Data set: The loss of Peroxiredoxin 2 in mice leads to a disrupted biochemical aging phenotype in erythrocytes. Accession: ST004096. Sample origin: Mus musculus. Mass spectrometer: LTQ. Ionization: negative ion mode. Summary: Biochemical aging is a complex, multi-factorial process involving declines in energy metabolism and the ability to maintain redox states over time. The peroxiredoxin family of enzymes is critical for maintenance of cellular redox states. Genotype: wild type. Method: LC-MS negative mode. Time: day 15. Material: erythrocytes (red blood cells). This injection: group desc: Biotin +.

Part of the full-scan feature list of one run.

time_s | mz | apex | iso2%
244 | 386.6 | 1.7e3 | -
244 | 352.5 | 1.3e3 | -
244 | 442.5 | 1.4e3 | -
245 | 588.9 | 4.1e3 | -
245 | 372.4 | 3.4e3 | -
245 | 482.6 | 1.5e3 | -
245 | 371.4 | 1.4e3 | -
245 | 479.8 | 1.4e3 | -
245 | 587.4 | 4.8e3 | -
245 | 532.9 | 2.5e3 | -
245 | 664.3 | 2.5e3 | -
245 | 326.9 | 2.4e3 | -
245 | 626.3 | 2.3e3 | -
245 | 631.7 | 1.9e3 | -
245 | 617.9 | 1.6e3 | -
245 | 753.6 | 1.3e3 | -
246 | 604.1 | 9.7e3 | -
246 | 250.9 | 5.5e3 | -
246 | 301.5 | 4.7e3 | -
246 | 302.3 | 2.1e3 | -
246 | 482.1 | 1.9e3 | -
246 | 379.4 | 1.6e3 | -
246 | 331.5 | 1.5e3 | -
246 | 513.4 | 1.3e3 | -
246 | 250.2 | 2.4e3 | -
246 | 302.7 | 2.3e3 | -
246 | 417.1 | 2.2e3 | -
246 | 484.5 | 1.6e3 | -
246 | 462.8 | 1.5e3 | -
247 | 418.4 | 3.4e3 | -
247 | 329.3 | 2.3e3 | -
247 | 399.0 | 1.8e3 | -
247 | 263.1 | 1.5e3 | -
247 | 286.8 | 3.5e3 | -
247 | 356.4 | 2.8e3 | -
247 | 264.3 | 2.4e3 | -
247 | 639.6 | 1.3e3 | -
247 | 330.7 | 2.3e3 | -
247 | 501.5 | 1.3e3 | -
248 | 296.4 | 2.2e3 | -
248 | 309.2 | 2.2e3 | -
248 | 355.4 | 1.9e3 | -
248 | 390.9 | 1.4e3 | -
248 | 502.7 | 1.4e3 | -
248 | 528.0 | 1.4e3 | -
248 | 300.3 | 1.3e3 | -
248 | 396.3 | 2.2e3 | -
248 | 340.4 | 1.5e3 | -
248 | 424.3 | 1.3e3 | -
249 | 314.3 | 4.0e3 | -
249 | 294.1 | 2.4e3 | -
249 | 398.5 | 1.8e3 | -
249 | 368.4 | 1.8e3 | -
249 | 367.2 | 1.6e3 | -
249 | 570.4 | 1.4e3 | -
249 | 568.5 | 1.4e3 | -
249 | 404.5 | 1.4e3 | -
249 | 375.7 | 1.3e3 | -
249 | 252.1 | 2.5e3 | -
249 | 343.1 | 2.4e3 | -
249 | 329.7 | 2.2e3 | -
249 | 372.1 | 1.9e3 | -
249 | 344.9 | 1.9e3 | -
249 | 475.0 | 1.6e3 | -
249 | 442.9 | 1.5e3 | -
249 | 429.7 | 1.5e3 | -
249 | 411.4 | 1.5e3 | -
249 | 423.1 | 1.4e3 | -
250 | 313.2 | 6.1e3 | -
250 | 315.2 | 2.5e3 | -
250 | 258.4 | 2.2e3 | -
250 | 434.6 | 1.9e3 | -
250 | 450.7 | 1.7e3 | -
250 | 397.4 | 1.7e3 | -
250 | 347.0 | 1.6e3 | -
250 | 455.4 | 1.5e3 | -
250 | 357.6 | 1.4e3 | -
250 | 347.9 | 1.3e3 | -
250 | 383.2 | 1.3e3 | -
250 | 655.3 | 1.3e3 | -
250 | 421.6 | 1.3e3 | -
250 | 162.2 | 9.5e3 | -
250 | 416.7 | 1.7e3 | -
250 | 494.3 | 1.7e3 | -
250 | 506.4 | 1.6e3 | -
250 | 516.9 | 1.4e3 | -
251 | 673.2 | 1.8e3 | -
251 | 503.4 | 1.7e3 | -
251 | 475.8 | 1.7e3 | -
251 | 564.1 | 1.7e3 | -
251 | 460.7 | 1.7e3 | -
251 | 366.5 | 1.4e3 | -
252 | 373.1 | 4.2e3 | -
252 | 250.2 | 2.7e3 | -
252 | 456.5 | 2.2e3 | -
252 | 355.0 | 2.2e3 | -
252 | 515.3 | 1.3e3 | -
252 | 418.2 | 4.1e3 | -
252 | 343.8 | 1.6e3 | -
252 | 310.6 | 1.5e3 | -
